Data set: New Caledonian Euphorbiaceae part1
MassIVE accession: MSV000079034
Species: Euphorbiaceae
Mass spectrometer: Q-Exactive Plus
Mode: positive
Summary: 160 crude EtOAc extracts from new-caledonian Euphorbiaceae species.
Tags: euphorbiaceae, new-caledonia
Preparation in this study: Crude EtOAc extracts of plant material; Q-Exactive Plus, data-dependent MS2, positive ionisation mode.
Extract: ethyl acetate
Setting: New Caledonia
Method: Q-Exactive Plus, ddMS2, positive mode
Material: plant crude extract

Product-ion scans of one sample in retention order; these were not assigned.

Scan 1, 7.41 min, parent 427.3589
69.0707|11%
81.0707|14%
93.0706|9%
95.0862|29%
107.0862|20%
109.1018|24%
119.0861|13%
121.1017|22%
123.1173|11%
133.1017|12%
135.1173|22%
147.1173|11%
149.1330|12%
161.1328|11%
163.1486|9%
177.1643|13%
179.1436|10%
187.1488|14%
191.1437|22%
205.1594|100%
206.1630|11%
427.3580|11%

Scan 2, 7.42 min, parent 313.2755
55.0553|8%
57.0345|31%
57.0709|100%
58.0742|3%
63.9699|5%
67.0553|16%
69.0709|15%
71.0865|74%
81.0709|23%
83.0865|21%
85.1021|44%
89.0607|6%
90.0558|3%
95.0865|40%
97.1021|12%
103.0761|5%
109.1020|18%
121.1020|3%
123.1178|7%
218.8707|3%
257.2491|3%
313.2801|10%

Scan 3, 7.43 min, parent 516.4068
62.0609|80%
86.0608|19%
95.0862|40%
104.0711|20%
107.0861|27%
109.1018|28%
121.1016|45%
123.1172|20%
135.1172|51%
149.1328|29%
161.1329|28%
163.1485|28%
177.1641|66%
189.1643|21%
191.1799|52%
203.1801|30%
217.1954|17%
280.2277|30%
367.3370|20%
470.4008|100%
471.4035|25%
498.3951|24%

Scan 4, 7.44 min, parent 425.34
81.0704|49%
93.0702|25%
95.0860|100%
107.0859|54%
109.1015|82%
119.0857|34%
121.1014|56%
123.1170|41%
133.1012|33%
135.1169|55%
137.1326|34%
147.1170|45%
149.1326|47%
161.1326|44%
163.1482|42%
175.1481|36%
177.1640|29%
189.1639|30%
191.1795|42%
203.1792|31%
217.1951|35%
425.3404|31%

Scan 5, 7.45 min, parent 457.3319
69.0705|32%
81.0704|39%
95.0859|75%
105.0701|31%
107.0858|66%
109.1014|63%
119.0857|57%
121.1013|73%
123.1170|29%
133.1011|53%
135.1170|51%
145.1011|40%
147.1168|100%
149.1323|36%
159.1167|36%
161.1325|56%
173.1327|31%
175.1482|32%
187.1481|48%
205.1584|30%
215.1794|37%
233.1897|32%

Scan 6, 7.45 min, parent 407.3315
81.0704|44%
95.0859|70%
107.0859|44%
109.1014|55%
119.0857|40%
121.1013|44%
123.1170|37%
135.1170|33%
145.1012|34%
149.1325|47%
159.1168|44%
161.1324|38%
163.1481|48%
173.1325|35%
175.1481|48%
177.1638|30%
187.1481|100%
189.1637|44%
201.1638|60%
203.1432|55%
215.1794|32%
217.1588|50%

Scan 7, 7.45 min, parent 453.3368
81.0705|72%
95.0860|86%
107.0858|100%
109.1015|58%
119.0858|91%
121.1014|78%
123.1170|41%
133.1013|77%
135.1169|44%
147.1170|55%
159.1168|47%
161.1325|75%
163.1480|39%
173.1324|52%
175.1479|58%
177.1640|45%
187.1480|83%
189.1639|58%
201.1641|63%
215.1792|47%
229.1953|46%
295.2425|74%

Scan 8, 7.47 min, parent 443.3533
69.0705|19%
81.0704|25%
93.0702|19%
95.0860|51%
97.1017|38%
107.0859|36%
109.1015|44%
119.0858|28%
121.1014|42%
123.1171|24%
133.1013|21%
135.1170|39%
147.1171|28%
149.1327|21%
161.1324|26%
163.1486|19%
175.1487|19%
191.1797|26%
203.1793|21%
205.1592|21%
217.1590|100%
425.3415|20%

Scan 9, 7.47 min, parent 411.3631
69.0706|19%
81.0705|79%
83.0861|13%
95.0860|100%
107.0860|34%
109.1015|52%
119.0859|23%
121.1014|39%
123.1172|34%
133.1015|16%
135.1170|41%
137.1326|100%
147.1171|20%
149.1328|42%
161.1327|18%
163.1482|25%
173.1325|14%
175.1482|18%
177.1639|14%
187.1482|15%
189.1638|13%
191.1799|14%

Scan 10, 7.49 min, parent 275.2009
69.0705|2%
81.0704|2%
95.0860|3%
105.0701|2%
107.0859|4%
109.1015|3%
119.0858|6%
121.1014|6%
123.1171|3%
133.1013|3%
145.1012|3%
147.1169|3%
159.1169|11%
161.1326|2%
173.1325|8%
175.1482|2%
187.1482|17%
205.1224|2%
229.1952|100%
230.1986|12%
247.2058|2%
275.2007|8%

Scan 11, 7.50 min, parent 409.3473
81.0704|40%
95.0860|82%
107.0859|45%
109.1015|57%
119.0858|29%
121.1015|51%
123.1170|23%
133.1013|32%
135.0806|51%
135.1169|31%
147.1169|34%
149.1326|41%
161.1326|30%
163.1119|27%
163.1482|48%
175.1120|28%
175.1482|40%
177.1638|32%
187.1482|46%
189.1639|34%
203.1796|100%
205.1587|32%

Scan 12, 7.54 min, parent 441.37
64.0217|30%
69.0707|31%
81.0707|57%
93.0705|31%
95.0863|100%
107.0863|59%
109.1018|79%
119.0862|46%
121.1018|69%
123.1175|43%
133.1018|61%
135.1174|53%
145.1018|29%
147.1173|69%
149.1330|32%
159.1177|37%
161.1333|36%
175.1489|39%
201.1648|43%
203.1441|35%
203.1800|35%
219.1752|41%

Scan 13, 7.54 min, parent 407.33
69.0708|44%
81.0707|34%
95.0863|52%
107.0861|32%
109.1018|44%
119.0862|23%
121.1017|34%
123.1174|44%
133.1017|23%
145.1018|33%
147.1173|28%
149.1331|26%
159.1174|31%
175.1489|27%
177.1645|26%
185.1330|37%
187.1487|62%
201.1645|55%
215.1801|42%
255.2115|22%
283.2067|100%
407.3321|69%

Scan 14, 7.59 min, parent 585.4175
55.0551|49%
63.9768|68%
67.0551|59%
79.0551|39%
81.0708|74%
83.0864|100%
89.0604|77%
93.0706|67%
95.0500|44%
95.0863|66%
105.0708|53%
107.0863|59%
109.1020|41%
119.0861|73%
121.1018|61%
133.1017|80%
145.1014|52%
147.1178|52%
149.0967|67%
159.1175|39%
163.1121|74%
275.2014|89%

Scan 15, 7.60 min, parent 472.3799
81.0705|51%
93.0705|30%
95.0861|89%
107.0860|79%
109.1016|78%
119.0857|34%
121.1016|100%
123.1172|46%
133.1013|38%
135.1170|85%
137.1326|36%
147.1169|47%
149.1326|58%
153.0912|36%
161.1325|50%
163.1483|46%
175.1484|33%
177.1640|85%
189.1640|39%
191.1795|90%
203.1800|54%
426.3763|36%

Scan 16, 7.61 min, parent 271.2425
57.0707|28%
71.0862|22%
81.0705|38%
95.0860|40%
105.0703|28%
107.0859|26%
109.1017|31%
119.0858|18%
121.1015|23%
123.1172|25%
133.1015|20%
135.1171|25%
145.1013|25%
147.1170|22%
149.1326|25%
161.1327|27%
163.1485|19%
175.1483|26%
187.1485|21%
201.1641|27%
215.1796|50%
271.2423|100%

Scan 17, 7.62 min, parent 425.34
71.0499|24%
81.0705|26%
93.0704|23%
95.0861|69%
105.0703|21%
107.0860|56%
109.1016|64%
119.0859|55%
121.1015|88%
133.1014|30%
135.1171|59%
137.0964|67%
137.1328|24%
145.1014|22%
147.1171|30%
159.1171|33%
161.1327|85%
173.1329|25%
179.1433|100%
187.1484|45%
201.1640|21%
205.1590|32%

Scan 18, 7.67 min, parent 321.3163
55.0551|36%
57.0708|44%
67.0550|39%
69.0707|100%
71.0863|24%
81.0706|72%
83.0863|76%
85.1019|16%
93.0707|17%
95.0862|78%
97.1018|73%
107.0862|21%
109.1018|43%
111.1174|26%
121.1017|37%
123.1174|24%
135.1172|27%
137.1330|10%
149.1328|19%
163.1488|10%
303.3057|13%
321.3163|10%

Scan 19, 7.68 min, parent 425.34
69.0705|37%
81.0705|56%
93.0704|33%
95.0860|95%
107.0859|60%
109.1015|100%
119.0858|67%
121.1014|82%
123.1171|37%
133.1013|49%
135.1169|60%
137.0962|36%
147.1167|41%
149.1326|41%
159.1169|35%
161.1325|79%
163.1483|36%
175.1484|47%
179.1431|66%
187.1481|49%
191.1431|43%
425.3415|56%

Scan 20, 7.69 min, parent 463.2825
63.9644|3%
63.9680|8%
67.0548|1%
69.0705|1%
81.0703|4%
93.0705|1%
95.0861|3%
107.0860|1%
109.1015|3%
121.1014|1%
131.0470|5%
177.0547|1%
334.3261|1%
355.2246|83%
356.2283|13%
463.2815|100%

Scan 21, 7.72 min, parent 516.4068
62.0609|52%
63.9687|14%
81.0706|9%
95.0862|21%
104.0711|11%
107.0862|10%
109.1018|20%
121.1016|24%
123.1173|11%
135.1171|10%
137.1328|52%
149.1325|10%
161.1328|17%
163.1482|11%
205.1959|9%
231.2114|25%
240.1964|43%
245.2266|20%
367.3372|25%
470.4007|100%
471.4030|23%
498.3950|23%

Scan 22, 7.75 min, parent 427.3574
81.0703|53%
85.0652|29%
95.0859|100%
107.0858|70%
109.1014|79%
119.0857|31%
121.1013|62%
123.1170|37%
133.1011|34%
135.1168|48%
137.1324|31%
147.1167|47%
149.1324|40%
161.1324|34%
163.1479|28%
173.1324|24%
175.1481|30%
177.1636|45%
187.1480|22%
189.1635|21%
191.1429|32%
203.1795|29%

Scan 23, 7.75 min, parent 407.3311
69.0706|9%
81.0706|14%
95.0861|19%
107.0862|13%
109.1017|17%
119.0858|10%
121.1015|13%
123.1171|9%
133.1017|14%
135.1171|12%
145.1016|20%
147.1172|8%
149.1330|8%
159.1172|11%
161.1330|9%
173.1329|8%
175.1488|8%
185.1328|11%
187.1486|100%
188.1520|10%
201.1642|31%
213.1644|8%

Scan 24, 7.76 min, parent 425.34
69.0706|39%
81.0706|50%
95.0861|100%
107.0860|61%
109.1017|88%
119.0859|49%
121.1016|72%
123.1172|38%
133.1013|42%
135.1171|65%
137.1328|28%
145.1016|26%
147.1171|45%
149.1327|41%
161.1329|50%
163.1485|26%
175.1485|32%
187.1486|37%
189.1647|27%
201.1643|26%
203.1799|26%
205.1593|30%

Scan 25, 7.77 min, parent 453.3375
63.9634|30%
69.0705|34%
81.0704|48%
93.0703|31%
95.0860|100%
107.0859|60%
109.1015|79%
119.0858|63%
121.1013|60%
123.1170|33%
133.1013|63%
135.1168|48%
137.1324|33%
145.1010|45%
147.1169|35%
161.1326|35%
187.1480|38%
201.1637|40%
203.1794|90%
327.0786|35%
435.3261|51%
453.3395|42%

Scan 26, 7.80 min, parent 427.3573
81.0705|49%
85.0651|24%
93.0704|22%
95.0861|100%
107.0859|63%
109.1016|72%
119.0857|28%
121.1015|57%
123.1171|33%
133.1014|36%
135.1171|33%
137.1326|26%
147.1170|43%
149.1327|40%
161.1326|30%
163.1481|25%
173.1326|27%
175.1484|28%
177.1641|44%
189.1643|26%
191.1430|30%
203.1797|24%

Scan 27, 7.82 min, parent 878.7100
95.0859|1%
109.1015|1%
133.1012|1%
161.1324|3%
175.1481|4%
177.1637|13%
178.1670|2%
189.1637|1%
201.1638|3%
215.1792|1%
217.1588|2%
219.1742|100%
220.1776|21%
233.1898|5%
234.1929|1%
421.3450|1%
439.3570|5%
440.3608|2%

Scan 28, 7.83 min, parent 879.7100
95.0859|2%
107.0858|1%
109.1015|2%
119.0857|1%
161.1323|3%
175.1481|4%
176.1515|1%
177.1637|14%
178.1671|5%
189.1640|1%
201.1638|3%
202.1670|1%
215.1790|1%
217.1586|2%
219.1743|100%
220.1776|46%
221.1803|5%
233.1898|5%
234.1934|2%
439.3572|4%
440.3610|5%
441.3631|1%

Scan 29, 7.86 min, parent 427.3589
69.0707|30%
81.0707|52%
93.0707|24%
95.0863|87%
107.0862|71%
109.1019|72%
119.0862|21%
121.1018|100%
123.1174|35%
133.1018|25%
135.1174|56%
137.1329|35%
147.1173|40%
149.1331|51%
153.0912|30%
161.1329|38%
163.1486|27%
167.1072|25%
175.1488|29%
177.1645|32%
191.1800|45%
203.1801|28%

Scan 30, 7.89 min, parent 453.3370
69.0704|31%
81.0705|53%
83.0861|23%
89.0604|16%
93.0703|25%
95.0860|100%
97.1016|31%
107.0859|76%
109.1015|73%
119.0857|23%
121.1015|69%
123.1171|30%
125.0967|16%
133.1014|24%
135.1171|61%
137.1328|25%
147.1169|19%
149.1327|25%
159.1171|17%
191.1794|62%
201.1639|16%
435.3252|18%

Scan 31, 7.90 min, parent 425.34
69.0708|37%
81.0705|50%
95.0862|89%
105.0705|48%
107.0860|69%
109.1016|100%
119.0861|57%
121.1017|79%
123.1173|40%
133.1015|61%
135.1172|66%
145.1014|52%
147.1173|66%
149.1326|41%
159.1171|50%
161.1327|80%
163.1482|33%
173.1331|35%
175.1485|37%
187.1487|46%
189.1640|36%
201.1641|69%

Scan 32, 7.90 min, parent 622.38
55.0549|2%
67.0549|4%
71.0863|2%
81.0706|5%
83.0862|3%
93.0705|5%
95.0860|6%
109.1017|2%
121.1017|4%
133.1020|2%
145.1018|2%
161.0578|12%
179.0683|37%
180.0715|6%
191.1046|4%
315.1938|50%
316.1976|19%
329.1729|100%
330.1764|36%
453.2602|16%
454.2639|8%
622.3768|22%

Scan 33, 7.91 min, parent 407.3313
64.0718|4%
81.0703|4%
95.0859|6%
107.0857|5%
109.1015|7%
119.0854|5%
121.1013|5%
123.1169|3%
131.0852|4%
133.1011|7%
135.1167|4%
145.1010|18%
147.1166|4%
159.1166|8%
173.1321|4%
185.1319|3%
187.1479|100%
188.1513|10%
189.1635|7%
199.1478|4%
201.1635|26%
215.1797|4%

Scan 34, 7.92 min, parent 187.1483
81.0705|2%
88.0221|3%
91.0547|1%
105.0703|1%
116.9519|1%
117.0702|2%
118.9676|2%
119.0858|9%
119.9753|3%
131.0857|32%
132.0937|24%
133.1015|3%
143.0862|2%
145.1013|100%
146.1046|7%
157.1010|1%
158.1089|3%
159.1170|11%
171.1167|2%
172.1247|5%
173.1326|8%
187.1483|83%

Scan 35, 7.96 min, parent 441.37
55.0550|38%
57.0706|63%
67.0550|31%
69.0706|82%
71.0862|40%
81.0705|72%
83.0861|67%
93.0704|37%
95.0860|100%
97.1016|54%
107.0859|62%
109.1015|83%
119.0858|39%
121.1014|67%
123.1172|41%
133.1013|43%
135.1171|55%
147.1169|35%
149.1327|37%
159.1169|29%
161.1329|33%
203.1437|25%

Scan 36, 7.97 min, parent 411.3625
57.0706|37%
69.0705|56%
71.0862|33%
81.0704|98%
83.0860|30%
93.0703|38%
95.0860|100%
97.1017|31%
105.0702|39%
107.0858|48%
109.1015|55%
119.0857|37%
121.1013|46%
123.1170|35%
133.1012|39%
135.1168|43%
145.1012|31%
147.1169|40%
149.1326|27%
157.1012|43%
159.1168|31%
161.1325|30%

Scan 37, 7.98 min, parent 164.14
55.9353|1%
71.9300|1%
72.9379|15%
81.0455|1%
83.0610|1%
89.9408|1%
90.9484|5%
93.0706|1%
95.0861|1%
99.9486|2%
107.0861|2%
113.9642|56%
114.9668|1%
115.9433|1%
121.1010|1%
122.0718|2%
131.9746|13%
133.9538|1%
135.1045|1%
149.1209|1%
154.9906|1%
164.1438|100%

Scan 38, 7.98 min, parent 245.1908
81.0706|21%
93.0705|34%
95.0862|47%
107.0861|40%
109.1017|42%
119.0860|31%
121.1016|94%
123.1172|22%
133.1015|36%
135.1172|18%
147.1172|28%
157.1016|16%
159.1172|34%
161.1329|38%
171.1172|20%
173.1328|19%
185.1328|16%
187.1487|18%
203.1799|29%
217.1953|23%
227.1799|59%
245.1905|100%

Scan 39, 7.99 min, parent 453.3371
69.0706|18%
81.0705|51%
93.0704|20%
95.0860|81%
99.0445|25%
107.0859|36%
109.1015|49%
119.0856|22%
121.1014|39%
123.1171|36%
135.0805|89%
135.1169|36%
137.1325|53%
147.1169|20%
149.1324|35%
159.1168|19%
197.0961|33%
215.1070|33%
229.1224|30%
231.1380|20%
435.3261|100%
436.3285|26%

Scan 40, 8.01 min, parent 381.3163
81.0705|42%
93.0704|20%
95.0860|46%
105.0703|28%
107.0860|34%
109.1016|35%
119.0859|31%
121.1015|30%
133.1014|32%
135.1170|27%
145.1013|18%
147.1170|42%
149.1327|42%
159.1170|26%
161.1326|100%
163.1483|20%
173.1327|17%
175.1483|52%
187.1482|17%
189.1639|23%
201.1639|19%
381.3156|34%

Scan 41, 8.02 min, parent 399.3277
69.0705|12%
81.0704|26%
85.0654|19%
93.0703|15%
95.0860|27%
105.0703|34%
107.0860|26%
109.1016|26%
119.0859|48%
121.1015|30%
133.1013|31%
135.1172|26%
145.1012|14%
147.1170|29%
149.1326|18%
159.1170|19%
161.1326|100%
173.1326|10%
175.1484|23%
189.1637|11%
201.1639|12%
296.2953|9%

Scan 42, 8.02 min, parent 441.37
69.0706|27%
81.0705|60%
93.0705|30%
95.0861|100%
105.0704|30%
107.0860|64%
109.1016|82%
119.0859|48%
121.1016|69%
123.1171|37%
133.1015|51%
135.1171|50%
145.1015|25%
147.1171|53%
149.1328|43%
159.1171|34%
161.1329|56%
162.1359|25%
175.1487|31%
189.1642|24%
201.1640|26%
203.1805|28%

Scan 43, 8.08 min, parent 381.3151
81.0703|70%
93.0702|33%
95.0858|63%
105.0701|50%
107.0857|49%
109.1013|61%
119.0856|55%
121.1012|50%
133.1012|56%
135.1167|49%
145.1010|34%
147.1167|64%
149.1323|55%
159.1167|45%
161.1323|100%
173.1324|32%
175.1479|77%
187.1479|29%
189.1635|41%
201.1635|48%
203.1793|46%
381.3146|44%

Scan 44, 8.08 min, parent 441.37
59.0499|43%
67.0550|24%
69.0706|30%
81.0705|46%
93.0705|33%
95.0861|97%
96.0894|23%
105.0704|23%
107.0860|50%
109.1016|100%
110.1049|31%
119.0859|32%
121.1016|64%
122.1049|19%
123.1171|22%
133.1014|34%
135.1171|39%
145.1013|19%
147.1171|30%
149.1327|26%
159.1172|20%
161.1330|26%

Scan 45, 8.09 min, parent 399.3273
81.0705|35%
85.0654|27%
93.0704|23%
95.0861|50%
105.0704|38%
107.0860|33%
109.1016|40%
119.0859|53%
121.1015|40%
123.1171|19%
133.1014|37%
135.1170|35%
145.1014|16%
147.1170|39%
149.1325|29%
159.1169|24%
161.1326|100%
163.1485|14%
173.1327|17%
175.1483|34%
189.1639|20%
201.1642|24%

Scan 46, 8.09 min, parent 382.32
81.0705|73%
93.0704|28%
95.0861|68%
105.0704|52%
107.0860|53%
109.1016|63%
119.0859|55%
121.1015|53%
133.1015|60%
135.1171|44%
145.1013|32%
147.1170|57%
149.1327|52%
159.1171|43%
161.1327|100%
163.1485|29%
173.1327|29%
175.1484|68%
187.1484|25%
189.1641|32%
201.1641|42%
203.1797|36%

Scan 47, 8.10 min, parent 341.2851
81.0706|50%
93.0705|39%
95.0862|74%
105.0705|30%
107.0861|49%
109.1017|67%
119.0861|37%
121.1017|94%
123.1173|76%
133.1016|32%
135.1173|73%
145.1016|44%
147.1170|30%
149.0965|25%
149.1329|34%
159.1173|29%
161.1329|53%
175.1486|31%
199.1488|31%
231.1749|37%
323.2742|38%
341.2853|100%

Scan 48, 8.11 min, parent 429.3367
69.0705|31%
81.0704|40%
95.0859|100%
107.0858|44%
109.1014|58%
121.1013|65%
123.1170|31%
133.1012|28%
135.1169|69%
137.1325|29%
147.1168|35%
149.1324|33%
153.1273|38%
159.1167|22%
161.1324|28%
175.1482|26%
181.1224|31%
189.1635|26%
191.1794|61%
231.2107|26%
243.2106|22%
411.3253|28%

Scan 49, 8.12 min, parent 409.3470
69.0704|45%
81.0703|53%
95.0859|100%
107.0858|71%
109.1014|90%
119.0856|53%
121.1013|84%
123.1168|38%
133.1011|46%
135.1167|41%
145.1012|37%
147.1169|38%
159.1168|39%
161.1325|40%
163.1479|53%
173.1323|38%
175.1481|68%
177.1636|84%
187.1480|80%
189.1636|76%
203.1793|83%
229.1949|78%

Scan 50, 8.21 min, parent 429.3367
69.0703|41%
81.0702|43%
83.0858|28%
93.0700|31%
95.0857|100%
107.0856|51%
109.1012|61%
121.1011|74%
123.1166|36%
133.1010|37%
135.1166|68%
147.1167|34%
149.1323|30%
153.1271|43%
159.1164|28%
161.1321|29%
175.1477|28%
187.1479|26%
189.1636|31%
191.1790|54%
311.2941|60%
411.3237|28%

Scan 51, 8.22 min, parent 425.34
69.0705|24%
81.0705|44%
83.0862|19%
93.0705|26%
95.0860|100%
105.0702|19%
107.0859|51%
109.1015|74%
119.0858|32%
121.1015|63%
123.1171|37%
133.1014|37%
135.1170|57%
137.1326|34%
147.1170|44%
149.1326|48%
161.1325|31%
163.1486|20%
175.1483|25%
187.1485|21%
189.1641|33%
191.1797|59%

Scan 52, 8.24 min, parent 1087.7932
81.0691|2%
95.0845|2%
109.1000|1%
347.2555|3%
365.2661|5%
477.3546|4%
671.5221|12%
672.5272|3%
683.5554|3%
689.5332|8%
690.5365|2%
699.5535|2%
727.5483|64%
728.5521|15%
729.5638|1%
745.5583|11%
746.5616|2%
839.6389|2%
939.7286|1%
1051.8154|100%
1052.8182|39%

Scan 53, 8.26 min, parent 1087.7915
81.0691|2%
95.0846|3%
347.2555|3%
365.2659|6%
477.3554|7%
478.3572|2%
671.5223|14%
672.5250|7%
683.5548|3%
689.5327|8%
690.5357|4%
699.5523|2%
700.5613|2%
727.5480|68%
728.5513|38%
729.5564|5%
745.5579|9%
746.5604|6%
839.6400|2%
1051.8147|92%
1052.8179|100%
1053.8209|20%

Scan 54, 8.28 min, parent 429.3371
69.0704|32%
81.0703|41%
95.0858|100%
107.0857|45%
109.1013|65%
111.0806|30%
121.1012|75%
123.1169|29%
133.1010|31%
135.1167|74%
147.1167|38%
149.1323|35%
153.1273|51%
161.1322|36%
175.1478|28%
181.1219|33%
187.1479|27%
189.1635|33%
191.1792|69%
231.2105|29%
311.2943|36%
411.3248|39%

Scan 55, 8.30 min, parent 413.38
57.0706|45%
69.0705|82%
71.0862|43%
81.0703|61%
83.0860|76%
95.0859|89%
97.1017|30%
105.0700|38%
107.0858|36%
109.1014|56%
133.1011|35%
135.1169|40%
147.1168|43%
159.1166|100%
161.1322|38%
171.0050|35%
173.1324|40%
189.0159|76%
213.1635|36%
301.1403|59%
395.3678|41%
413.3778|31%

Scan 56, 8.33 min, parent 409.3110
57.0707|21%
69.0705|100%
81.0704|20%
83.0861|33%
93.0704|14%
95.0860|23%
97.0652|13%
107.0859|23%
109.1016|18%
119.0858|11%
121.1015|15%
131.0856|12%
133.1012|13%
135.1169|10%
145.1013|15%
147.0803|15%
147.1170|14%
159.1169|11%
161.0960|10%
173.0962|36%
175.1118|11%
409.3093|39%

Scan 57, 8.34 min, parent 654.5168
57.0705|1%
71.0861|1%
81.0704|1%
83.0862|1%
89.0602|13%
95.0860|2%
109.1015|1%
133.0861|4%
311.2946|100%
312.2979|12%

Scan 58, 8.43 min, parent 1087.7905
81.0705|4%
93.0706|1%
95.0860|4%
109.1017|2%
121.1018|2%
347.2543|4%
365.2662|8%
671.5219|11%
672.5291|1%
683.5569|1%
689.5314|8%
690.5453|2%
699.5561|2%
727.5486|53%
728.5516|12%
745.5590|17%
746.5596|4%
1051.8153|100%
1052.8185|36%

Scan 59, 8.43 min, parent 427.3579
69.0705|22%
81.0704|45%
83.0860|21%
93.0703|28%
95.0859|77%
107.0858|64%
109.1015|71%
119.0857|23%
121.1013|100%
123.1170|33%
133.1012|24%
135.1169|66%
147.1168|42%
149.1324|51%
153.0909|33%
161.1324|37%
163.1480|27%
167.1065|32%
177.1637|30%
189.1636|21%
191.1794|57%
203.1793|31%

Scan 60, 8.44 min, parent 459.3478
57.0706|31%
69.0706|24%
71.0863|23%
81.0704|62%
83.0859|20%
85.1017|26%
95.0496|100%
95.0859|48%
107.0859|30%
109.0651|29%
109.1015|30%
121.1012|40%
123.1170|20%
127.0756|45%
135.1169|59%
149.1323|24%
159.1164|23%
163.1482|35%
169.0861|45%
177.1644|25%
275.2736|64%
417.3375|24%

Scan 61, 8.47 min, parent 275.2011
55.0551|18%
67.0550|28%
79.0549|24%
81.0705|33%
83.0861|23%
91.0548|37%
93.0705|38%
95.0860|28%
105.0703|68%
107.0859|35%
109.1016|18%
119.0859|72%
121.1017|24%
131.0858|24%
133.1014|93%
145.1014|32%
147.1170|57%
149.0962|25%
159.1170|24%
161.1325|21%
163.1120|28%
275.2009|100%

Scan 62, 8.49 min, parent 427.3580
69.0705|28%
81.0704|50%
83.0861|21%
93.0704|26%
95.0860|74%
97.1018|21%
107.0859|61%
109.1015|80%
121.1014|100%
123.1171|36%
133.1014|20%
135.1170|58%
147.1170|37%
149.1325|49%
153.0910|35%
161.1324|22%
163.1485|25%
167.1067|26%
175.1485|21%
177.1638|24%
191.1794|56%
203.1795|27%

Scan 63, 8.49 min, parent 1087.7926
81.0693|3%
95.0847|3%
109.1007|1%
347.2567|4%
365.2660|8%
477.3551|2%
671.5225|12%
672.5262|3%
683.5582|2%
689.5336|8%
690.5345|1%
699.5530|2%
727.5491|61%
728.5535|15%
729.5585|1%
745.5607|15%
746.5575|3%
951.7211|1%
1051.8165|100%
1052.8193|38%
